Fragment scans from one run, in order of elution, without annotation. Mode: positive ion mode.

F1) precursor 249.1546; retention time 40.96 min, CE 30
strong (>30%): 105.0039 147.0505 165.0610
medium (5-30%): 59.0501 86.9935 101.0605 106.0046 123.0142 127.1122 129.0402 148.0516 161.0965 166.0623 189.0976
weak (<5%): 57.0707 207.1081

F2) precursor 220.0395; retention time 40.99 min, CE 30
strong (>30%): 57.0707 59.0502 71.0500 81.9885 87.0445 89.0603 95.0857 97.1017 101.0604 115.0758 118.9433 123.0806 133.1023 135.0812 135.9456 136.0020 136.9538 147.1181 153.9568 161.0302 162.1369 163.1118 168.1338 177.9567 178.1299 179.0679 201.1645 205.1587

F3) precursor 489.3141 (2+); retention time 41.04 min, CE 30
strong (>30%): 89.0605 91.5924 133.0864
medium (5-30%): 73.0292 85.1713 87.0450 101.5355 102.0681 103.5596 109.9913 123.0805 155.1003 177.1125 545.5245

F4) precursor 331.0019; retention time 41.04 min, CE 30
strong (>30%): 98.9847
medium (5-30%): 174.9917
weak (<5%): 109.0656 111.0447 116.9947 159.0416 176.9901

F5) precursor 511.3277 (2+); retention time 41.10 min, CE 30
strong (>30%): 89.0603 91.5922 133.0861
medium (5-30%): 72.4312 79.0982 87.0445 137.9336 162.1597 346.1393 478.4627

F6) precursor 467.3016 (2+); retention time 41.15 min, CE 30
strong (>30%): 89.0606 133.0865
medium (5-30%): 73.0292 80.0554 87.0449 91.5916 102.0682 124.0820 155.0988 177.1119 199.1245 262.8087 334.6987 366.9982 404.3816 441.3065
weak (<5%): 70.9578 77.1982 77.7724

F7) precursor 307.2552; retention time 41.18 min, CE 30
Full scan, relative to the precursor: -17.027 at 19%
strong (>30%): 69.0707 111.1175 112.1208
medium (5-30%): 70.0741 113.1240 201.1759

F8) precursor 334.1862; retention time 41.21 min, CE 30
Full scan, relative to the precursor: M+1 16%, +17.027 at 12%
strong (>30%): 89.0608 97.0646 99.0449 111.0444 111.0806 111.8432 113.0604 115.0755 125.0964 149.0239 205.2349 211.1311 288.8867

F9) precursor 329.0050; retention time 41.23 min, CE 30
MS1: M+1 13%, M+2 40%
strong (>30%): 98.9847
medium (5-30%): 174.9924 184.9699
weak (<5%): 159.0425 176.9900

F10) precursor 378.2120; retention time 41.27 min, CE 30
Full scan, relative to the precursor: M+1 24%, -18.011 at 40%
strong (>30%): 89.0602 97.0651 101.0600 109.0655 133.0870 185.0971 236.8782 278.9251 296.9358 354.9449
medium (5-30%): 50.0196

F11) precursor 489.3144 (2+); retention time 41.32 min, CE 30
strong (>30%): 89.0605 91.5926 133.0863
medium (5-30%): 73.0291 77.2455 80.0552 87.0447 95.0860 96.4050 127.1293 135.1308 177.1129 179.3894 221.1389

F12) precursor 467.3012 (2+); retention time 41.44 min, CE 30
strong (>30%): 89.0606 133.0863 177.1126
medium (5-30%): 70.1162 73.0292 78.2551 87.0449 91.5948 95.3063 102.0682 124.0813 134.0891 149.1175 155.0992 163.4192 170.0839 221.1378 344.6861 406.1289 699.6712

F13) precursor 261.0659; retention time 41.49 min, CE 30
strong (>30%): 135.9458 141.9588 153.9563 159.9696 177.9567
medium (5-30%): 90.9483 113.9641 118.9431 131.9746 136.9538 157.1230 158.9746 159.9481 160.9897 162.9692 163.9773 179.0005 185.9851 189.9928 202.0166 205.0162 217.9883 220.0037
weak (<5%): 72.9378 177.9914

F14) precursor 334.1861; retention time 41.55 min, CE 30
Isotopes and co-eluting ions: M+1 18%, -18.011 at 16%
strong (>30%): 97.0056 97.0656 101.0604 105.1225 109.0100 140.0458 149.0237 193.1225 275.1622
medium (5-30%): 58.0175 99.0437

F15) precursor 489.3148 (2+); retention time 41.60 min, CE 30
strong (>30%): 89.0604 91.5931 133.0860 177.1124
medium (5-30%): 87.0448 93.0150 98.2043 102.0678 111.4119 121.6844 130.6967 158.6247 225.6498 263.7924 895.8551

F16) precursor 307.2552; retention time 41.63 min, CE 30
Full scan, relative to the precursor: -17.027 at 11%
strong (>30%): 69.0708 111.1175 112.1208
medium (5-30%): 70.0741 113.1240 201.1764
weak (<5%): 200.1733

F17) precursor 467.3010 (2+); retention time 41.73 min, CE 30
strong (>30%): 89.0607 133.0863
medium (5-30%): 73.0290 77.4747 79.9803 80.0549 85.7542 87.0447 91.4403 91.5936 94.4058 102.0680 112.4423 124.0813 131.0717 155.0997 175.5938 177.1127 191.0323 383.6108 580.9313 639.6682 705.4544

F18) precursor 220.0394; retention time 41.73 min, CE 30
strong (>30%): 57.0706 59.0502 87.0448 95.0863 97.0650 99.0448 101.0602 107.0862 118.9428 123.0813 129.0550 135.9459 136.9533 145.8171 153.9560 155.0324 158.0476 159.1160 161.1332 177.9562 203.1445 205.1594

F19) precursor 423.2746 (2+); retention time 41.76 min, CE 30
strong (>30%): 89.0603 91.5955 133.0859 149.0238 251.0475
medium (5-30%): 77.6225 86.4459 128.9075 160.6403 203.8868 369.3032 465.9707 643.6252

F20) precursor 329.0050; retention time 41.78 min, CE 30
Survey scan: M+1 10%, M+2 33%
strong (>30%): 98.9847
medium (5-30%): 159.0427 174.9923 184.9687

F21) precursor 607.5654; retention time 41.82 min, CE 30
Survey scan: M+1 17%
strong (>30%): 57.0708 67.0399 70.0066 71.0864 85.1019 89.0603 95.0862 131.0518 228.7905 378.3657 474.3251

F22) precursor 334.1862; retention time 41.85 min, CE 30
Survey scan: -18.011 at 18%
strong (>30%): 71.0500 72.0266 89.0604 97.0653 99.0443 101.0602 111.1173 113.0602 137.0975 141.0907 149.0242 165.0923 169.0864 251.9980

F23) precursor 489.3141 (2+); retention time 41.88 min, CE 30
strong (>30%): 89.0604 133.0861
medium (5-30%): 78.6005 87.0451 91.5904 91.5955 95.2466 102.0683 109.1107 149.1754 167.6327 177.1126 221.1414 232.8059 391.3028 870.1660

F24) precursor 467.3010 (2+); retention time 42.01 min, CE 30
strong (>30%): 89.0605 133.0863
medium (5-30%): 69.0784 69.0833 72.2987 73.0291 80.0554 87.0446 90.0635 91.5899 91.5950 99.6277 108.8516 122.6176 124.0805 134.0902 150.7634 155.0989 177.1127 239.0328 435.7721 447.3833 529.0551 567.7519 766.9959

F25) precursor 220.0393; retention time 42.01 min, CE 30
strong (>30%): 59.0499 75.0449 87.0448 89.0606 95.0493 95.0860 101.0606 117.9908 118.9425 123.0809 125.0967 135.9451 136.9531 153.9564 155.0318 162.9877 163.1130 173.1198 177.9567 185.0809 203.1274 205.1593

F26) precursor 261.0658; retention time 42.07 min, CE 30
strong (>30%): 135.9456 141.9588 153.9561 159.9694 177.9566
medium (5-30%): 90.9482 113.9642 118.9431 131.9745 136.9534 157.1229 158.9747 159.9482 160.9897 162.9695 177.9919 179.0005 185.9850 189.9935 196.0037 202.0165 205.0163 217.9875 220.0033
weak (<5%): 163.9767 169.0860 221.0478

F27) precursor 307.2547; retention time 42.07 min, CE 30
strong (>30%): 69.0707 111.1174 112.1207
medium (5-30%): 70.0741 113.1240 201.1755
weak (<5%): 71.0772 200.1731

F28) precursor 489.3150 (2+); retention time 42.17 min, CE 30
strong (>30%): 89.0606 133.0860
medium (5-30%): 73.0293 91.5940 112.1043 123.0811 151.4980 155.0994 177.1122 221.1400 231.5268 261.4718 328.5431 399.9383 419.7805 614.1165 619.3758

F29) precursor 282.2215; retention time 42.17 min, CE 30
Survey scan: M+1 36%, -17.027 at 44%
strong (>30%): 282.2216
medium (5-30%): 150.0271 225.0433
weak (<5%): 61.8924 71.0377 83.0861 90.9964 132.9706 155.1554

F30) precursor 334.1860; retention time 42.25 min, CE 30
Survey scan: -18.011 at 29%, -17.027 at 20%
strong (>30%): 59.9570 60.0834 64.9650 81.0041 87.0451 89.0602 97.0650 101.0604 111.1175 113.0603 115.0758 129.0547 149.0240 154.0680 233.0260 290.1048 328.7900

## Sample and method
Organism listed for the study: Reticulitermes speratus
Mass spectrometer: Q Exactive
This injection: tissue: King food; organism: Reticulitermes speratus; isolate: KF_MT552
Repository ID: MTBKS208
